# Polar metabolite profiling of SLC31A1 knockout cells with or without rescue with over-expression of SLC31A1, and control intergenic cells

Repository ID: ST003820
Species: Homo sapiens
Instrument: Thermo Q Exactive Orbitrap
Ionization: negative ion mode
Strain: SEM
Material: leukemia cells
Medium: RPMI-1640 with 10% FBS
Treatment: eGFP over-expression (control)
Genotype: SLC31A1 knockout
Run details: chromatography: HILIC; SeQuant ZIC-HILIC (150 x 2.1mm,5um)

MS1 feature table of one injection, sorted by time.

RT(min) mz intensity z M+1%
5.86 180.993 4.1e5 - -
5.86 194.011 3.3e5 - -
5.89 364.999 2.2e6 - -
5.89 277.019 1.7e6 - -
5.89 122.025 1.3e6 - -
5.89 166.054 1.1e6 - -
5.89 362.970 1.1e6 - -
5.89 274.994 4.8e5 - -
5.89 307.003 4.4e5 - -
5.89 109.041 4.4e5 - -
5.89 395.030 4.2e5 - -
5.89 171.000 4.2e5 - -
5.89 394.909 4.1e5 - -
5.89 116.072 3.9e5 - -
5.89 256.237 3.7e5 - -
5.91 166.015 8.8e5 - -
5.91 295.885 8.0e5 - -
5.91 154.003 6.9e5 - -
5.91 802.929 5.1e5 - -
5.91 151.994 3.7e5 - -
5.93 275.001 8.5e5 - -
5.93 322.980 4.3e5 - -
5.93 271.046 3.5e5 - -
5.94 187.022 1.6e6 - -
5.94 91.029 8.9e5 - -
5.94 218.024 6.3e5 - -
5.94 95.014 5.9e5 - -
5.94 84.444 5.3e5 - -
5.94 165.997 3.7e5 - -
5.94 245.022 3.6e5 - -
5.97 246.018 1.7e6 - -
5.97 80.780 1.5e6 - -
5.97 317.044 1.3e6 - -
5.97 247.011 1.0e6 - -
5.97 80.778 1.0e6 - -
5.97 363.017 9.2e5 - -
5.97 154.996 8.3e5 - -
5.97 275.029 7.9e5 - -
5.97 157.123 5.8e5 - -
5.97 122.007 5.4e5 - -
5.97 88.004 5.2e5 - -
5.97 136.101 4.7e5 - -
5.97 318.036 3.3e5 - -
5.99 156.996 3.9e5 - -
5.99 480.072 3.5e5 - -
5.99 248.019 3.4e5 - -
5.99 465.008 3.2e5 - -
6.01 261.980 3.5e6 - -
6.01 395.000 3.1e6 1 17
6.01 261.996 1.5e6 - -
6.01 242.982 1.3e6 - -
6.01 395.941 1.2e6 - -
6.01 301.011 1.2e6 - -
6.01 321.986 1.1e6 - -
6.01 262.989 1.0e6 - -
6.01 277.944 8.9e5 - -
6.01 394.916 8.9e5 - -
6.01 307.002 8.6e5 - -
6.01 417.951 8.3e5 - -
6.01 372.958 7.6e5 - -
6.01 343.967 7.5e5 - -
6.01 394.750 7.4e5 - -
6.01 395.015 7.0e5 - -
6.01 277.975 5.4e5 - -
6.01 277.990 5.1e5 - -
6.02 729.995 1.5e6 - -
6.02 200.026 5.0e5 - -
6.02 105.019 5.0e5 - -
6.02 230.982 3.8e5 - -
6.02 122.001 3.7e5 - -
6.02 425.989 3.6e5 - -
6.05 593.978 3.1e6 1 33
6.05 169.008 6.9e5 - -
6.05 363.017 6.7e5 - -
6.05 275.029 5.5e5 - -
6.05 84.443 4.1e5 - -
6.06 583.015 1.4e6 - -
6.07 273.977 3.2e6 - -
6.07 351.979 2.4e6 - -
6.07 395.008 1.4e6 - -
6.07 242.982 1.1e6 - -
6.07 221.012 1.0e6 - -
6.07 154.963 4.4e5 - -
6.07 138.002 4.3e5 - -
6.07 184.961 4.2e5 - -
6.07 211.010 3.8e5 - -
6.07 245.971 3.6e5 - -
6.07 422.996 3.4e5 - -
6.09 363.012 4.5e5 - -
6.09 294.179 3.3e5 - -
6.10 427.940 1.2e6 - -
6.10 586.983 6.2e5 - -
6.10 440.971 6.0e5 - -
6.10 106.041 5.4e5 - -
6.10 135.986 4.5e5 - -
6.10 147.015 4.3e5 - -
6.12 384.976 1.5e6 - -
6.12 80.891 3.8e5 - -
6.12 363.024 3.6e5 - -
6.12 155.046 3.3e5 - -
6.12 219.016 3.2e5 - -
6.15 89.026 1.1e6 - -
6.15 80.012 3.5e5 - -
6.17 561.987 4.5e5 - -
6.18 275.029 5.9e5 - -
6.18 385.979 4.0e5 - -
6.18 154.985 3.5e5 - -
6.18 88.988 3.5e5 - -
6.18 770.958 3.3e5 - -
6.18 156.996 3.0e5 - -
6.20 434.128 5.1e5 - -
6.20 813.923 4.1e5 - -
6.20 83.025 3.9e5 - -
6.20 362.963 3.7e5 - -
6.20 199.991 3.7e5 - -
6.20 730.995 3.6e5 - -
6.20 171.988 3.4e5 - -
6.22 462.918 3.8e5 - -
6.23 154.003 5.0e5 - -
6.23 349.014 3.6e5 - -
6.26 551.043 7.7e5 1 25
6.28 464.005 1.1e6 - -
6.28 115.021 1.1e6 - -
6.28 394.916 5.4e5 - -
6.28 394.750 4.5e5 - -
6.28 214.053 3.6e5 - -
6.28 135.030 3.4e5 - -
6.28 84.444 3.1e5 - -
6.31 189.046 3.7e5 - -
6.31 133.031 3.4e5 - -
6.34 203.083 2.9e6 - -
6.36 583.015 2.1e6 - -
6.36 812.920 3.0e6 1 36
6.36 394.931 2.6e6 - -
6.36 275.979 2.1e6 - -
6.36 87.883 1.5e6 - -
6.36 273.977 1.4e6 - -
6.36 395.175 9.8e5 - -
6.36 352.972 8.9e5 - -
6.36 261.980 8.6e5 - -
6.36 89.027 7.0e5 - -
6.36 139.989 6.5e5 - -
6.36 395.015 5.8e5 - -
6.36 170.995 4.7e5 - -
6.36 216.992 4.6e5 - -
6.36 114.024 4.3e5 - -
6.36 396.934 4.3e5 - -
6.36 399.960 4.3e5 - -
6.36 321.985 4.1e5 - -
6.36 213.992 3.9e5 - -
6.36 432.920 3.8e5 - -
6.36 121.030 3.7e5 - -
6.36 87.996 3.4e5 - -
6.36 154.963 3.3e5 - -
6.36 395.181 3.0e5 - -
6.38 379.007 5.5e5 - -
6.38 422.996 3.3e5 - -
6.39 89.026 1.1e6 - -
6.39 135.986 3.9e5 - -
6.42 148.044 2.2e6 - -
6.42 122.025 7.1e5 - -
6.42 100.986 4.2e5 - -
6.42 112.004 3.1e5 - -
6.43 395.000 2.3e6 - -
6.43 275.979 1.3e6 - -
6.43 303.974 1.0e6 - -
6.43 273.976 9.6e5 - -
6.43 395.941 7.1e5 - -
6.43 395.008 6.5e5 - -
6.43 417.950 5.0e5 - -
6.43 395.170 4.5e5 - -
6.44 583.015 2.5e6 1 31
6.44 154.058 2.5e6 - -
6.44 98.743 1.7e6 - -
6.44 261.042 1.3e6 - -
6.44 394.923 1.2e6 - -
6.44 151.981 9.1e5 - -
6.44 309.985 8.4e5 - -
6.44 261.981 7.9e5 - -
6.44 308.991 7.6e5 - -
6.44 394.763 6.5e5 - -
6.44 834.902 6.5e5 - -
6.44 112.999 5.1e5 - -
6.44 262.988 4.9e5 - -
6.44 307.003 4.8e5 - -
6.44 582.019 4.5e5 - -
6.44 306.967 4.5e5 - -
6.44 227.005 4.1e5 - -
6.44 151.994 3.8e5 - -
6.44 204.086 3.8e5 - -
6.44 177.040 3.6e5 - -
6.44 278.983 3.6e5 - -
6.44 199.991 3.5e5 - -
6.44 270.102 3.1e5 - -
6.50 129.019 5.2e5 - -
6.50 301.020 4.7e5 - -
6.50 198.041 4.4e5 - -
6.50 219.068 3.5e5 - -
6.50 192.998 3.1e5 - -
6.52 123.056 3.0e5 - -
